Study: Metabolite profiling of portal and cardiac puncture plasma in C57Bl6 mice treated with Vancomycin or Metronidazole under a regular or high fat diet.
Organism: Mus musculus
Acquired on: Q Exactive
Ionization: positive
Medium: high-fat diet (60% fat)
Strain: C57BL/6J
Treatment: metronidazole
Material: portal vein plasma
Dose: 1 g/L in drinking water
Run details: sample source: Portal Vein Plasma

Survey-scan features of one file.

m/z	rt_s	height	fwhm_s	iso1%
239.126	115	1.5e6	7	14
247.189	115	1.1e6	3	-
583.251	115	8.2e5	2	-
109.064	115	7.4e5	3	-
274.164	115	7.4e5	5	-
399.198	115	7.3e5	3	-
225.147	115	6.5e5	2	-
386.140	115	6.3e5	3	-
731.521	115	5.8e5	2	-
303.141	115	5.6e5	1	-
613.260	115	5.4e5	2	-
408.365	115	5.3e5	2	-
207.100	115	5.1e5	4	-
200.091	115	4.0e5	2	-
257.137	115	2.4e6	3	16
253.142	115	2.0e6	9	-
209.116	115	1.6e6	4	-
244.189	115	1.5e6	3	-
700.566	115	1.2e6	2	53
380.334	115	7.5e5	2	-
191.106	115	6.8e5	5	-
317.157	115	5.9e5	2	-
209.152	115	4.8e5	3	-
738.527	115	4.5e5	2	73
229.106	115	3.7e5	3	-
159.942	115	3.6e5	3	-
229.178	115	2.3e5	3	-
153.090	115	3.4e6	8	12
480.275	115	3.2e6	3	23
234.132	115	3.1e6	3	7
294.189	115	3.0e6	2	-
498.285	115	2.8e6	2	30
313.160	115	2.6e6	3	20
280.173	115	2.1e6	2	-
389.151	115	1.7e6	2	21
183.101	115	1.6e6	7	-
302.230	115	1.3e6	2	-
784.658	115	1.2e6	2	75
755.553	115	1.2e6	2	31
708.445	115	1.0e6	2	45
299.145	115	9.3e5	2	-
215.163	115	8.9e5	3	-
344.094	115	8.8e5	2	-
167.106	115	8.3e5	4	-
645.286	115	8.1e5	3	-
76.384	115	7.6e5	2	-
342.064	115	7.5e5	3	-
193.158	115	5.8e5	2	-
782.643	115	5.2e5	2	-
145.049	115	5.0e5	2	-
278.158	115	4.8e5	3	-
172.169	115	4.5e5	1	-
572.433	115	4.5e5	2	-
201.148	115	4.4e5	3	-
282.277	115	3.9e5	1	-
514.392	115	3.9e5	2	-
275.147	115	3.7e5	3	-
175.147	115	3.5e5	1	-
132.101	115	3.5e5	3	-
107.070	115	2.2e5	3	-
76.272	116	2.5e6	2	-
214.179	116	2.1e6	2	11
139.075	116	2.1e6	5	-
167.069	116	1.8e6	5	-
301.116	116	1.5e6	2	22
76.271	116	1.4e6	2	-
261.131	116	1.2e6	4	-
333.142	116	1.1e6	2	26
306.189	116	1.0e6	2	-
226.179	116	1.0e6	3	-
198.052	116	9.1e5	3	-
285.129	116	9.0e5	2	-
205.106	116	8.6e5	2	-
167.046	116	7.7e5	2	-
211.168	116	6.6e5	2	-
683.128	116	6.0e5	4	-
249.132	116	5.8e5	3	-
438.376	116	5.7e5	1	-
256.189	116	5.6e5	3	-
233.173	116	5.5e5	2	-
219.158	116	5.4e5	2	-
182.117	116	5.2e5	3	-
424.360	116	5.0e5	2	-
452.392	116	5.0e5	1	-
111.080	116	4.4e5	2	-
196.104	116	4.1e5	2	-
198.148	116	4.0e5	2	-
346.146	116	3.9e5	2	-
630.474	116	3.7e5	1	-
112.075	116	3.6e5	1	-
528.408	116	3.5e5	2	-
338.251	116	3.2e5	1	-
482.226	116	3.0e5	2	-
163.132	116	2.3e6	5	-
668.453	116	1.6e6	2	43
181.025	116	1.4e6	4	-
86.096	116	1.2e6	2	-
559.170	116	9.0e5	2	-
482.402	116	4.1e5	2	-
426.319	116	4.0e5	2	-
358.109	116	3.9e5	2	-
245.192	116	3.7e5	2	-
133.100	116	3.4e5	3	-
616.456	116	3.4e5	2	-
183.137	116	3.3e5	2	-
102.709	116	3.2e5	2	-
382.277	116	3.1e5	1	-
266.158	116	3.0e5	1	-
246.058	116	1.3e6	2	-
370.059	116	1.2e6	3	-
190.143	116	7.0e5	4	-
347.219	116	4.7e5	2	-
115.075	116	4.6e5	3	-
242.210	116	3.6e5	2	-
76.383	116	3.6e5	2	-
353.230	116	3.4e5	2	-
470.366	116	3.2e5	1	-
111.020	116	3.0e5	2	-
202.143	116	2.9e5	3	-
212.163	116	2.3e5	2	-
131.033	116	2.2e5	2	-
288.215	117	9.1e5	3	14
361.137	117	7.9e5	3	-
71.085	117	6.6e5	2	-
287.194	117	5.3e5	3	-
216.158	117	4.6e5	3	-
229.132	117	3.7e5	2	-
417.183	117	3.3e5	1	-
131.533	117	3.2e5	3	-
258.058	117	3.1e5	3	-
143.106	117	2.8e5	4	-
256.225	117	2.7e5	2	-
174.120	117	2.5e5	3	-
158.026	117	1.2e6	5	-
150.091	117	4.3e5	2	-
511.346	117	3.3e5	2	-
156.109	117	2.3e5	3	-
105.090	117	1.1e6	3	-
274.199	117	8.3e5	4	-
304.298	117	6.0e5	4	-
242.173	117	3.6e5	5	-
83.060	117	9.2e5	4	-
184.132	117	3.0e5	3	-
131.117	117	2.5e5	4	-
207.158	118	1.4e6	5	13
260.184	118	2.4e5	11	-
682.121	118	6.6e5	3	-
269.184	118	5.6e5	5	19
332.329	118	2.9e5	6	-
89.059	118	2.4e5	14	-
165.075	118	2.3e5	3	-
133.085	118	2.2e5	6	-
140.106	118	3.6e5	12	-
369.349	119	1.5e6	13	33
239.147	119	1.3e6	15	-
189.069	119	1.1e6	8	14
87.080	119	1.1e6	4	-
286.210	119	8.8e5	4	14
79.021	119	5.0e5	31	-
283.173	119	3.8e5	11	-
262.178	119	3.3e5	5	-
344.225	119	2.8e5	11	-
231.059	119	2.3e5	7	-
274.076	119	2.3e6	9	-
244.062	119	9.9e5	6	-
131.106	119	2.4e5	3	-
174.050	119	7.7e5	11	-
145.060	119	2.4e5	6	-
203.127	119	2.2e5	4	-
340.045	120	9.5e5	8	-
444.054	120	7.4e5	8	-
217.055	120	7.2e5	12	-
336.051	120	7.2e5	8	-
300.199	120	6.0e5	16	-
177.043	120	3.6e5	7	-
287.042	120	2.9e5	8	-
233.075	120	2.7e5	8	-
338.048	121	1.4e6	7	-
713.061	121	1.3e6	8	12
711.064	121	1.1e6	8	11
709.067	121	7.1e5	7	-
717.055	121	7.0e5	7	-
499.054	121	6.2e5	8	-
448.048	121	5.9e5	7	-
497.057	121	4.8e5	9	-
285.045	121	4.2e5	8	-
342.042	121	3.9e5	8	-
391.051	121	3.7e5	5	-
179.039	121	3.6e5	6	-
283.048	121	3.4e5	6	-
393.048	121	3.2e5	7	-
719.052	121	2.9e5	7	-
320.241	121	2.2e5	7	-
503.048	121	2.2e5	7	-
442.057	121	3.5e5	9	-
446.051	121	8.9e5	9	-
256.174	121	5.1e5	18	-
167.153	121	2.9e5	7	-
102.127	122	6.5e5	6	-
350.251	122	5.3e5	11	19
139.122	122	2.7e5	6	-
378.282	122	2.2e5	10	30
275.080	122	2.2e5	10	-
304.210	122	2.9e5	9	-
460.266	123	5.6e5	9	40
130.060	123	4.4e5	15	-
209.077	123	3.1e5	7	-
364.267	123	2.7e5	12	-
196.125	123	2.6e5	18	-
240.179	123	2.4e5	10	-
223.987	123	2.5e5	13	-
171.064	124	4.3e5	20	-
387.085	124	1.1e6	11	-
171.185	124	2.4e5	11	-
86.096	125	4.1e5	5	-
250.986	125	2.5e5	14	-
231.115	126	5.9e5	163	21
392.041	127	2.2e5	11	-
206.101	132	5.5e5	21	-
144.981	132	8.9e5	1	-
146.980	132	5.4e5	1	-
269.173	134	8.7e5	11	-
189.075	134	3.8e5	8	-
334.220	134	3.0e5	16	-
289.162	134	1.1e6	12	16
333.188	134	1.0e6	6	-
350.215	135	3.1e5	6	-
327.177	135	2.8e5	13	-
146.979	135	2.5e5	1	-
253.142	135	8.4e5	6	-
306.189	135	5.2e5	8	17
371.121	135	3.4e5	5	-
372.125	136	1.9e6	8	19
336.235	136	2.7e6	5	-
389.151	137	3.2e5	7	-
313.160	137	2.8e6	6	16
253.118	137	1.4e6	6	12
337.239	137	5.6e5	6	-
112.075	137	4.2e5	7	-
149.059	137	7.9e5	5	10
195.075	137	5.6e5	5	-
120.044	137	3.3e5	3	-
186.083	138	6.5e5	3	-
181.085	138	6.2e5	4	8
121.064	138	6.2e5	6	-
489.206	138	3.8e5	2	-
380.334	138	2.8e5	2	-
277.162	138	3.5e6	2	12
155.069	138	3.0e6	2	11
137.059	138	2.6e6	2	8
234.132	138	2.4e6	3	10
188.099	138	2.2e6	4	9
159.064	138	2.0e6	3	9
141.054	138	8.6e5	3	-
127.075	138	6.9e5	2	-
113.059	138	6.5e5	3	-
81.069	138	6.4e5	3	-
459.256	138	5.8e5	2	-
109.064	138	3.4e5	3	-
386.140	138	2.8e5	2	-
93.069	138	2.5e5	3	-
422.236	138	2.3e5	5	-
155.106	138	3.0e6	2	11
225.111	138	2.5e6	3	11
301.116	138	2.5e6	4	-
261.131	138	1.5e6	3	11
315.131	138	9.6e5	3	25
95.085	138	9.3e5	5	-
278.158	138	6.8e5	2	-
150.091	138	6.6e5	3	-
441.245	138	6.4e5	2	-
299.145	138	6.3e5	2	17
163.074	138	6.0e5	3	-
256.225	138	5.1e5	2	22
344.094	138	5.0e5	2	-
105.069	138	4.5e5	4	-
111.043	138	3.1e5	2	-
182.117	138	2.5e5	4	-
413.214	138	2.4e5	3	-
427.230	138	2.4e5	2	-
539.108	138	2.3e5	2	-
341.193	138	2.3e5	4	-
141.090	138	3.1e6	5	-
333.142	138	1.6e6	5	25
137.095	138	1.2e6	3	-
211.168	138	1.1e6	2	14
190.143	138	8.5e5	2	15
193.158	138	8.3e5	2	18
167.106	138	7.5e5	3	-
175.147	138	4.6e5	2	-
109.101	138	3.2e5	3	-
444.293	138	2.8e5	1	-
613.260	138	2.6e5	2	-
258.205	138	2.5e5	2	-
283.113	138	2.4e5	3	-
205.121	138	2.4e5	3	-
79.054	138	2.3e5	6	-
611.245	138	2.3e5	2	-
360.161	138	2.2e5	1	-
87.080	139	1.4e6	2	4
105.090	139	1.2e6	2	-
559.170	139	9.1e5	2	27
645.287	139	5.2e5	2	46
185.030	139	4.3e5	3	-
164.106	139	3.5e5	2	-
375.152	139	2.5e5	2	-
205.142	139	2.5e5	2	-
445.240	139	2.4e5	3	-
153.090	139	3.0e6	3	12
244.189	139	2.5e6	2	15
209.116	139	1.0e6	3	12
166.085	139	6.8e5	2	-
438.376	139	5.5e5	3	29
303.178	139	5.5e5	3	12
197.153	139	4.5e5	2	-
331.209	139	3.7e5	3	-
452.392	139	3.3e5	3	22
466.407	139	3.2e5	2	-
358.109	139	2.9e5	2	-
179.142	139	2.7e5	2	-
386.225	139	2.5e5	2	-
359.203	139	2.3e5	3	-
284.220	139	2.3e5	2	-
329.147	139	2.2e5	2	-
248.148	139	3.1e6	6	-
285.129	139	2.9e6	3	12
207.158	139	2.7e6	3	10
308.204	139	2.0e6	5	16
226.179	139	1.9e6	2	17
246.058	139	1.1e6	2	-
144.981	139	9.1e5	1	-
198.184	139	7.3e5	53	-
217.161	139	5.9e5	5	-
346.146	139	5.5e5	2	-
224.184	139	5.4e5	3	-
146.980	139	5.3e5	2	-
149.095	139	4.9e5	6	-
363.217	139	4.8e5	10	-
279.091	139	4.0e5	2	-
382.277	139	2.7e5	2	-
142.094	139	2.6e5	5	-
354.282	139	2.3e5	2	-
232.124	140	1.3e6	6	9
253.103	140	5.7e5	3	-
230.174	140	5.6e5	3	-
200.163	140	5.2e5	2	-
424.360	140	4.2e5	4	-
302.119	140	4.1e5	5	-
131.106	140	2.9e5	3	-
152.106	140	2.5e5	2	-
259.236	140	2.4e5	2	-
232.068	140	8.3e5	3	-
159.101	140	7.4e5	4	-
370.059	140	9.9e5	3	18
253.053	140	6.3e5	3	-
212.163	140	4.5e5	3	-
249.151	140	3.6e5	6	-
145.060	140	3.3e5	3	-
131.085	140	2.5e5	4	-
74.096	140	1.1e6	5	-
178.093	140	4.2e5	7	-
189.063	140	3.3e5	4	-
182.019	140	2.6e5	3	-
249.131	140	2.5e5	6	-
276.179	141	3.4e6	6	13
171.050	141	2.7e5	7	-
249.031	141	5.4e5	3	-
139.075	141	1.7e6	3	10
210.111	141	5.9e5	4	-
342.064	141	1.4e6	4	12
186.148	141	2.6e5	10	-
191.106	142	1.5e6	3	13
242.210	142	4.1e5	6	16
132.101	142	1.0e6	5	-
149.026	142	6.1e5	7	-
198.148	142	5.3e5	5	-
102.091	142	4.8e5	3	-
191.127	142	3.4e5	30	-
302.230	142	1.5e6	4	-
216.158	142	1.3e6	7	-
361.137	142	1.3e6	11	-
203.076	142	9.4e5	7	-
212.091	142	2.7e5	5	-
74.096	142	9.9e5	34	-
303.234	143	2.4e5	5	-
144.981	143	1.3e6	1	-
146.980	143	9.0e5	1	-
128.045	143	6.0e5	7	-
362.140	143	2.3e5	11	-
135.002	143	2.3e5	2	-
174.050	144	1.6e6	7	-
305.157	144	2.9e5	11	-
172.132	144	1.4e6	6	11
223.987	144	3.8e5	54	-
171.148	144	2.0e6	5	-
217.055	144	1.6e6	8	-
144.981	145	3.7e5	1	-
394.219	145	3.0e5	5	-
288.215	145	2.0e6	5	17
202.143	146	8.8e5	9	-
